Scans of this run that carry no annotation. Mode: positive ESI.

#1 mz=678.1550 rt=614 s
81.0296 (4), 117.0911 (8), 157.1252 (3), 175.1309 (3), 186.1229 (4), 247.8307 (4), 267.1765 (3), 337.1031 (47), 338.1081 (7), 365.1363 (100), 366.1424 (21), 367.1398 (3), 380.2509 (3), 400.2632 (3), 409.2695 (5), 447.2951 (6), 467.3142 (6), 496.3315 (3), 496.8408 (3), 505.3389 (5), 563.3848 (3), 675.4934 (3)

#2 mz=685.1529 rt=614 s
87.0438 (56), 99.0803 (63), 101.0966 (31), 117.0920 (78), 175.1325 (36), 233.1751 (32), 244.1691 (34), 247.8326 (32), 267.1762 (38), 305.8742 (48), 325.2208 (51), 383.2684 (32), 389.2533 (53), 438.2879 (34), 447.2928 (70), 467.3108 (47), 467.8141 (43), 505.3344 (39), 563.3782 (55), 621.4189 (39), 679.4625 (81), 685.1514 (100)

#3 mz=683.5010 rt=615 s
81.0308 (53), 87.0446 (53), 99.0811 (51), 117.0905 (60), 175.1327 (57), 186.1249 (61), 247.8334 (60), 267.1788 (60), 305.8735 (50), 325.2228 (46), 365.1359 (56), 366.1415 (72), 380.2473 (49), 389.2523 (61), 409.2689 (65), 438.2899 (55), 447.2941 (100), 505.3382 (53), 563.3806 (62), 621.4202 (77), 663.4561 (45), 679.4677 (91)

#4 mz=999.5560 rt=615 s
87.0437 (1), 233.1745 (1), 337.1043 (100), 338.1066 (16), 339.1078 (2), 685.3524 (2), 685.4376 (18), 686.4438 (6), 687.4326 (3), 996.1765 (2), 999.5435 (2)

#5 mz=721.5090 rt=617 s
251.0471 (2), 327.0760 (3), 383.1430 (3), 439.2083 (6), 495.2658 (9), 496.2717 (2), 551.3345 (8), 552.3322 (3), 553.3179 (1), 607.3954 (4), 608.3950 (3), 663.4579 (16), 664.4608 (7), 665.4656 (1), 685.4384 (100), 686.4404 (9), 719.4874 (1), 721.5065 (17)

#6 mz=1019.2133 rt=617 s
87.0429 (2), 117.0903 (1), 447.2940 (2), 505.3396 (2), 563.3730 (2), 621.4236 (2), 679.4667 (2), 737.4969 (2), 738.5158 (1), 795.5490 (3), 853.5925 (2), 911.6291 (3), 969.6707 (2), 994.6870 (1), 995.1873 (1), 1015.2083 (3), 1015.7106 (4), 1016.2359 (8), 1016.7386 (14), 1017.2349 (6), 1017.6866 (16), 1019.2136 (100)

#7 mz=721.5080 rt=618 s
337.1002 (3), 361.9010 (1), 363.1696 (1), 383.1418 (5), 389.2509 (1), 439.2057 (2), 440.2079 (2), 495.2680 (7), 496.2716 (3), 551.3300 (8), 552.3433 (3), 553.3357 (1), 607.3823 (6), 608.3922 (2), 663.4497 (12), 664.4542 (4), 665.4544 (1), 685.2999 (1), 685.4368 (100), 686.4360 (12), 719.5246 (2), 721.5055 (16)

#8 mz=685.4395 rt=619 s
81.0314 (3), 117.0918 (5), 175.1327 (5), 186.1238 (4), 215.1442 (3), 233.1762 (3), 247.8299 (5), 267.1783 (4), 305.8729 (4), 325.2209 (4), 389.2513 (3), 409.2669 (3), 438.2887 (3), 447.2949 (5), 467.3100 (3), 496.3304 (3), 505.3333 (4), 525.3551 (3), 563.3745 (3), 621.4178 (5), 679.4628 (6), 685.4362 (100)

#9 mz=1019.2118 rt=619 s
87.0443 (2), 447.2959 (2), 505.3389 (1), 563.3800 (2), 621.4195 (2), 679.4642 (2), 680.4719 (1), 737.5001 (3), 738.5012 (2), 795.5379 (4), 796.5463 (1), 853.5900 (2), 911.6257 (1), 912.6371 (1), 969.6712 (1), 995.1910 (1), 1015.7043 (2), 1016.2311 (11), 1016.7332 (11), 1017.2335 (7), 1017.6857 (11), 1019.2097 (100)

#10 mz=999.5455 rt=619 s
175.1308 (1), 337.1042 (100), 338.1081 (19), 339.1118 (1), 685.4356 (16), 686.3745 (1), 686.4332 (9), 687.4411 (2), 995.6729 (1), 996.6838 (1), 999.5357 (2)

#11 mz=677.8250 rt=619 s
81.0308 (10), 117.0924 (17), 175.1305 (13), 186.1263 (13), 247.8305 (19), 267.1767 (20), 337.1042 (52), 338.1082 (12), 365.1346 (100), 366.1389 (17), 389.2506 (17), 409.2680 (17), 409.7669 (11), 438.2904 (16), 439.2009 (17), 447.2905 (15), 467.3098 (19), 495.2707 (21), 525.3494 (11), 551.3301 (16), 607.3927 (16), 663.4531 (31)

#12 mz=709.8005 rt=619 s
226.9514 (3), 337.1076 (5), 365.1370 (100), 366.1391 (26), 367.1489 (6), 447.3671 (3), 608.4025 (3), 663.4529 (3), 686.1462 (3), 686.4658 (4), 686.8038 (70), 687.1390 (82), 687.4711 (44), 687.8118 (22), 688.1339 (5), 688.4858 (6), 705.8083 (8), 706.1395 (14), 706.4767 (9), 706.8148 (11), 707.1449 (3), 707.4855 (13)

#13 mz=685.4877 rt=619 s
87.0442 (50), 99.0804 (69), 117.0908 (57), 175.1344 (52), 186.1236 (46), 215.1465 (57), 244.1671 (51), 247.8292 (73), 267.1762 (55), 273.1864 (56), 305.8744 (76), 325.2215 (68), 389.2506 (42), 438.2899 (53), 447.2947 (64), 467.3092 (75), 496.3313 (46), 505.3370 (56), 563.3779 (53), 621.4205 (54), 679.4677 (100), 680.4631 (42)

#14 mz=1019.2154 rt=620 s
331.2105 (1), 389.2489 (1), 505.3348 (1), 563.3749 (2), 621.4241 (2), 622.4215 (1), 679.4648 (2), 737.5065 (2), 738.5093 (1), 795.5468 (2), 853.5865 (2), 854.5986 (1), 911.6329 (1), 969.6767 (1), 1015.2023 (1), 1015.7054 (2), 1016.2316 (9), 1016.6479 (1), 1016.7350 (9), 1017.2341 (8), 1017.6880 (8), 1019.2121 (100)

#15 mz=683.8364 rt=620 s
87.0431 (46), 99.0810 (48), 117.0906 (72), 175.1335 (45), 186.1256 (44), 233.1754 (60), 247.8312 (42), 305.8731 (40), 325.2211 (42), 389.2494 (73), 409.2690 (73), 438.2870 (58), 438.7908 (42), 447.2933 (91), 467.3097 (58), 496.3316 (48), 496.8319 (39), 505.3331 (75), 563.3780 (60), 621.4172 (74), 663.4545 (52), 679.4609 (100)

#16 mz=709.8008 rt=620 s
233.1238 (3), 337.1014 (5), 338.1086 (2), 365.1356 (100), 366.0999 (3), 366.1459 (22), 367.1457 (3), 686.8091 (42), 686.9746 (2), 687.1366 (71), 687.4725 (48), 687.8076 (33), 688.1417 (10), 688.4763 (2), 705.0853 (2), 705.8138 (6), 706.1481 (27), 706.4846 (24), 706.8204 (20), 707.1547 (11), 707.4899 (10), 707.6072 (4)

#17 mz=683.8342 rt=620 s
81.0310 (45), 99.0815 (70), 117.0909 (70), 175.1336 (58), 186.1254 (50), 215.1452 (51), 247.8298 (51), 267.1789 (62), 273.1845 (43), 302.2075 (42), 325.2184 (66), 380.2486 (49), 389.2501 (67), 409.2681 (45), 438.7903 (48), 447.2937 (99), 467.3096 (73), 505.3359 (64), 563.3764 (89), 621.4204 (67), 679.4661 (100), 680.4667 (52)

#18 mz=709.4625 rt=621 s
184.8923 (3), 337.1061 (5), 365.1362 (100), 366.1388 (26), 686.4471 (5), 686.8057 (53), 687.0590 (4), 687.1386 (52), 687.4726 (43), 687.8099 (22), 688.1414 (12), 705.4814 (8), 705.8151 (43), 705.9103 (3), 706.1454 (34), 706.4817 (33), 706.8176 (24), 707.1559 (12), 707.4894 (11), 707.5779 (3), 707.7379 (3), 707.9586 (4)

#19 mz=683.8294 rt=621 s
87.0432 (42), 99.0799 (51), 117.0910 (92), 175.1323 (46), 186.1222 (48), 267.1751 (47), 305.8748 (54), 306.2092 (41), 325.2184 (41), 366.1389 (42), 380.2430 (69), 389.2491 (83), 409.2688 (63), 438.2919 (61), 447.2914 (62), 467.3104 (62), 496.3312 (77), 505.3331 (82), 563.3770 (44), 621.4171 (74), 679.4570 (100), 680.4615 (51)

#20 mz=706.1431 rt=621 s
87.0414 (4), 115.0742 (5), 117.0902 (4), 133.0862 (4), 247.8365 (4), 267.1846 (3), 337.0988 (3), 365.1337 (100), 366.1372 (25), 387.2416 (4), 409.2647 (4), 563.3631 (5), 670.4569 (3), 686.7993 (41), 687.1340 (58), 687.4742 (23), 687.8079 (16), 688.1315 (3), 703.8254 (7), 704.1583 (4), 704.4778 (10), 706.1470 (55)

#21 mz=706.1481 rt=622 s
81.0341 (4), 87.0444 (5), 158.9652 (4), 243.0993 (3), 365.1331 (100), 366.1393 (18), 446.2854 (4), 505.3186 (4), 656.6264 (3), 663.4418 (3), 679.4569 (6), 686.4606 (7), 686.7996 (38), 687.1436 (24), 687.4692 (27), 687.8062 (7), 688.1388 (5), 699.1611 (5), 703.8227 (7), 704.1567 (5), 704.4962 (9), 706.1465 (58)

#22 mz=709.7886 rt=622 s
226.9527 (3), 337.1029 (9), 365.1349 (100), 365.1827 (3), 366.1379 (12), 367.1336 (3), 686.1144 (5), 686.8032 (36), 687.1371 (45), 687.2488 (3), 687.4689 (35), 687.7031 (3), 687.7939 (7), 688.1340 (5), 705.8100 (12), 706.1481 (40), 706.4803 (51), 706.5400 (3), 706.8177 (34), 707.1515 (14), 707.4337 (5), 707.4893 (10)

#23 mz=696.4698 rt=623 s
81.0316 (10), 87.0448 (25), 99.0829 (11), 108.0893 (10), 115.0746 (26), 186.1216 (12), 203.1316 (12), 223.1532 (11), 227.8104 (10), 233.1731 (13), 305.8773 (15), 334.8859 (18), 389.2433 (13), 438.2963 (10), 583.8858 (13), 692.7978 (19), 693.1210 (19), 693.4625 (16), 694.1426 (12), 694.4857 (25), 694.8252 (11), 696.4711 (100)

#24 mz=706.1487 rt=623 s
87.0435 (6), 99.0793 (5), 157.1215 (5), 175.1287 (4), 215.1479 (4), 273.1944 (3), 338.1070 (3), 365.1350 (100), 366.1384 (21), 389.2566 (4), 409.2777 (3), 467.3134 (3), 686.8057 (36), 687.1373 (35), 687.4689 (22), 687.8071 (9), 688.1335 (4), 703.8211 (9), 704.1506 (8), 704.4664 (10), 704.4957 (9), 706.1477 (99)

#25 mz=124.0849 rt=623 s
83.0594 (7), 107.0603 (2), 108.0623 (2), 124.0864 (100)

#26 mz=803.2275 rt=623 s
117.0904 (4), 226.9574 (7), 447.2923 (6), 496.3355 (4), 496.8466 (4), 505.3322 (5), 553.8848 (4), 582.8851 (4), 686.7986 (4), 687.1492 (4), 795.5453 (5), 799.5308 (7), 799.5850 (4), 799.9222 (4), 800.0157 (4), 800.5123 (6), 800.5559 (6), 800.8751 (12), 801.1545 (6), 801.2284 (22), 801.5821 (13), 803.2226 (100)

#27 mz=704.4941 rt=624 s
87.0438 (17), 117.0926 (5), 157.1250 (5), 159.1344 (5), 247.8275 (7), 306.2074 (5), 325.2102 (5), 337.1040 (5), 365.1360 (100), 366.1408 (12), 371.2422 (5), 389.2586 (4), 445.2747 (4), 553.8638 (4), 563.3780 (9), 564.4029 (5), 659.4451 (5), 684.3345 (5), 686.7996 (16), 687.1390 (18), 687.4712 (9), 702.5061 (5)

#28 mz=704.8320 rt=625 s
87.0426 (15), 115.0758 (8), 117.0916 (21), 175.1279 (6), 186.1225 (9), 233.1708 (6), 267.1802 (7), 273.1838 (6), 325.2236 (5), 363.9142 (6), 365.1359 (100), 366.1387 (21), 380.2404 (6), 408.2667 (6), 437.2768 (8), 445.2740 (7), 447.2886 (6), 505.3339 (7), 563.3735 (11), 686.8038 (18), 701.4688 (6), 704.8340 (7)

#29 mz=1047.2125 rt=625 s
81.0325 (4), 87.0437 (9), 90.9751 (4), 203.1309 (3), 319.2203 (5), 383.2816 (5), 438.7937 (3), 505.3403 (4), 533.3385 (5), 853.5937 (3), 961.1428 (3), 982.9548 (3), 1018.7109 (5), 1019.2296 (9), 1020.7205 (3), 1024.1866 (5), 1024.6836 (4), 1041.6180 (3), 1044.2246 (21), 1044.7281 (14), 1045.2401 (23), 1047.2145 (100)

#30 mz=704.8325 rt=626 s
81.0288 (9), 87.0430 (24), 99.0799 (9), 117.0911 (14), 157.1202 (8), 233.1771 (10), 286.8648 (8), 306.2074 (8), 365.0840 (8), 365.1369 (100), 366.1421 (19), 371.2458 (11), 496.3346 (10), 505.3311 (8), 563.3749 (10), 621.4159 (13), 679.4691 (11), 686.7858 (18), 687.1417 (13), 687.4854 (10), 702.1743 (8), 704.8319 (19)

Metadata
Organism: Homo sapiens
Acquired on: maXis
Study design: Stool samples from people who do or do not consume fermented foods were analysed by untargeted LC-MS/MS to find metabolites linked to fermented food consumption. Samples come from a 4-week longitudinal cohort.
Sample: material: feces
Project: Danone fermentation study
